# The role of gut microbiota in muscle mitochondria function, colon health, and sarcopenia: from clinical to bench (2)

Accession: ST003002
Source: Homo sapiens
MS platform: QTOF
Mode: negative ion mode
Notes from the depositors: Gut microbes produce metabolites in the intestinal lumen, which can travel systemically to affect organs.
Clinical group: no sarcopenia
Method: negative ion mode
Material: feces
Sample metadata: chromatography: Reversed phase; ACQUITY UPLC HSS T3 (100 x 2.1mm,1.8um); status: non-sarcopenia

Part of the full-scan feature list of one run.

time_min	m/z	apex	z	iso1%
6.06	443.256	3.4e2	-	-
6.06	256.822	3.2e2	-	-
6.07	407.279	1.3e3	-	-
6.07	531.296	4.0e2	-	-
6.07	438.095	1.1e3	-	-
6.07	416.218	4.9e2	-	-
6.07	390.156	4.7e2	-	-
6.07	315.124	3.1e2	-	-
6.08	554.203	4.5e2	-	-
6.08	341.197	2.7e2	-	-
6.09	465.194	1.1e3	1	30
6.09	541.247	5.9e2	-	-
6.09	495.330	5.5e2	-	-
6.09	419.184	4.4e2	-	-
6.10	941.472	6.5e2	-	-
6.10	959.482	4.1e2	-	-
6.10	571.328	4.1e2	-	-
6.11	397.168	1.1e3	-	-
6.11	591.189	9.3e2	1	31
6.11	529.198	8.6e2	-	-
6.11	981.444	8.4e2	1	61
6.11	963.455	7.0e2	1	43
6.11	635.178	4.9e2	-	-
6.11	571.166	4.8e2	-	-
6.11	211.000	4.5e2	-	-
6.11	489.147	3.0e2	-	-
6.11	363.942	2.9e2	-	-
6.12	607.157	3.7e2	-	-
6.12	551.268	3.2e2	-	-
6.12	110.984	2.5e2	-	-
6.12	218.876	2.5e2	-	-
6.12	923.375	7.7e2	1	56
6.12	726.337	5.5e2	2	101
6.12	942.474	3.5e2	-	-
6.12	937.567	3.3e2	-	-
6.12	962.460	2.9e2	2	106
6.12	457.090	2.4e2	-	-
6.13	452.131	5.2e2	-	-
6.13	246.075	4.0e2	-	-
6.13	531.198	3.7e2	-	-
6.13	315.127	3.3e2	-	-
6.14	443.210	7.0e2	-	-
6.14	482.286	4.4e2	-	-
6.14	241.144	2.8e2	-	-
6.15	557.221	1.2e3	1	34
6.15	545.165	3.7e2	-	-
6.15	231.052	2.9e2	-	-
6.16	193.816	5.7e2	-	-
6.16	325.200	3.1e2	-	-
6.16	530.202	2.8e2	-	-
6.17	572.185	1.1e3	1	29
6.17	633.282	8.6e2	1	43
6.17	470.274	8.3e2	-	-
6.17	482.231	3.8e2	-	-
6.17	241.793	3.1e2	-	-
6.17	103.977	2.9e2	-	-
6.17	570.118	2.8e2	-	-
6.17	443.256	7.7e2	-	-
6.17	145.040	5.2e2	-	-
6.17	879.526	4.2e2	-	-
6.17	568.121	3.6e2	-	-
6.19	539.303	4.0e2	-	-
6.19	94.981	2.3e2	-	-
6.20	224.826	3.7e2	-	-
6.20	411.183	3.2e2	-	-
6.20	467.300	3.1e2	-	-
6.21	192.958	5.0e2	-	-
6.22	405.263	8.1e2	-	-
6.22	129.092	7.3e2	-	-
6.22	197.904	4.3e2	-	-
6.22	964.456	3.2e2	-	-
6.22	243.899	6.3e2	-	-
6.22	589.301	5.5e2	-	-
6.22	417.321	4.3e2	-	-
6.22	216.880	3.6e2	-	-
6.22	158.847	3.0e2	-	-
6.22	398.206	2.5e2	-	-
6.23	515.268	1.1e3	1	32
6.23	393.265	8.0e2	-	-
6.23	141.017	4.6e2	-	-
6.23	198.907	3.6e2	-	-
6.23	211.000	3.6e2	-	-
6.23	569.314	3.5e2	-	-
6.23	441.284	3.5e2	-	-
6.23	281.248	3.4e2	-	-
6.23	201.025	3.0e2	-	-
6.24	249.016	7.5e2	-	-
6.24	461.000	5.7e2	-	-
6.24	493.315	5.3e2	-	-
6.24	204.030	3.7e2	-	-
6.24	220.845	3.2e2	-	-
6.24	551.303	2.7e2	-	-
6.25	300.159	9.0e2	-	-
6.25	363.155	6.2e2	-	-
6.25	195.933	4.7e2	-	-
6.25	425.023	4.5e2	-	-
6.25	223.840	4.0e2	-	-
6.25	527.184	3.2e2	-	-
6.25	531.296	3.0e2	-	-
6.26	554.202	9.5e2	-	-
6.26	491.208	6.6e2	-	-
6.26	462.998	5.0e2	-	-
6.26	511.272	4.0e2	-	-
6.26	553.318	2.7e2	-	-
6.27	419.138	1.9e3	-	-
6.27	482.134	8.5e2	-	-
6.27	477.248	5.3e2	-	-
6.27	465.320	5.1e2	-	-
6.27	369.169	4.0e2	-	-
6.27	363.941	3.3e2	-	-
6.27	203.832	3.3e2	-	-
6.27	573.344	3.0e2	-	-
6.28	508.129	7.6e2	-	-
6.28	479.111	6.9e2	-	-
6.28	841.297	5.6e2	-	-
6.28	538.146	3.6e2	-	-
6.29	583.992	1.4e3	-	-
6.29	503.155	5.1e2	-	-
6.29	913.367	4.7e2	-	-
6.30	157.054	1.7e3	-	-
6.30	581.995	1.2e3	1	29
6.30	837.375	9.9e2	1	54
6.30	129.004	9.4e2	-	-
6.30	363.137	8.7e2	1	35
6.30	393.148	7.5e2	-	-
6.30	889.367	6.6e2	-	-
6.30	541.098	6.3e2	-	-
6.30	189.061	5.9e2	-	-
6.30	159.051	5.1e2	-	-
6.30	156.046	4.6e2	-	-
6.30	546.018	4.4e2	-	-
6.30	299.154	4.0e2	-	-
6.31	187.064	1.8e3	-	-
6.31	865.296	1.6e3	1	52
6.31	195.082	9.8e2	-	-
6.31	539.089	9.2e2	1	48
6.31	917.381	4.0e2	-	-
6.32	486.018	7.1e2	-	-
6.32	584.995	4.2e2	-	-
6.32	548.015	3.3e2	-	-
6.32	585.989	7.4e2	-	-
6.32	789.318	7.1e2	-	-
6.32	405.263	6.5e2	-	-
6.32	110.984	3.4e2	-	-
6.33	537.144	1.2e3	-	-
6.33	488.152	9.8e2	-	-
6.33	915.380	9.0e2	1	66
6.33	495.331	6.3e2	-	-
6.33	393.194	4.7e2	-	-
6.33	909.398	3.0e2	-	-
6.34	515.298	4.2e2	-	-
6.35	433.116	4.6e2	-	-
6.36	553.319	9.0e2	-	-
6.36	366.174	7.8e2	-	-
6.36	449.192	5.1e2	-	-
6.36	790.321	3.4e2	-	-
6.36	513.287	1.4e3	1	34
6.36	411.183	6.7e2	-	-
6.36	232.059	3.5e2	-	-
6.37	569.209	1.5e3	1	26
6.37	981.441	5.3e2	-	-
6.37	839.408	4.2e2	-	-
6.37	511.235	3.8e2	-	-
6.37	607.156	3.1e2	-	-
6.37	224.826	2.7e2	-	-
6.38	989.561	3.9e2	-	-
6.39	935.552	9.5e2	1	45
6.39	572.184	8.5e2	1	33
6.39	463.304	8.2e2	-	-
6.39	178.834	4.5e2	-	-
6.40	517.315	7.4e2	-	-
6.40	526.301	6.5e2	-	-
6.40	529.196	3.5e2	-	-
6.40	511.325	3.1e2	-	-
6.41	591.189	7.4e2	-	-
6.41	373.168	3.8e2	-	-
6.41	211.000	3.3e2	-	-
6.41	483.240	6.0e2	-	-
6.41	146.966	5.9e2	-	-
6.41	222.829	4.0e2	-	-
6.41	316.134	3.9e2	-	-
6.42	192.958	5.6e2	-	-
6.42	589.300	3.7e2	-	-
6.42	571.329	3.4e2	-	-
6.42	117.020	3.0e2	-	-
6.42	203.832	2.9e2	-	-
6.43	327.217	3.7e2	-	-
6.43	1059.534	2.8e2	-	-
6.43	390.213	2.5e2	-	-
6.44	243.899	6.8e2	-	-
6.44	587.285	6.6e2	1	47
6.44	573.344	4.4e2	-	-
6.44	437.148	4.0e2	-	-
6.44	198.907	2.7e2	-	-
6.45	216.880	4.2e2	-	-
6.45	241.793	3.5e2	-	-
6.46	415.215	1.7e3	1	26
6.46	570.169	4.3e2	-	-
6.46	515.302	4.2e2	-	-
6.46	939.456	8.5e2	1	46
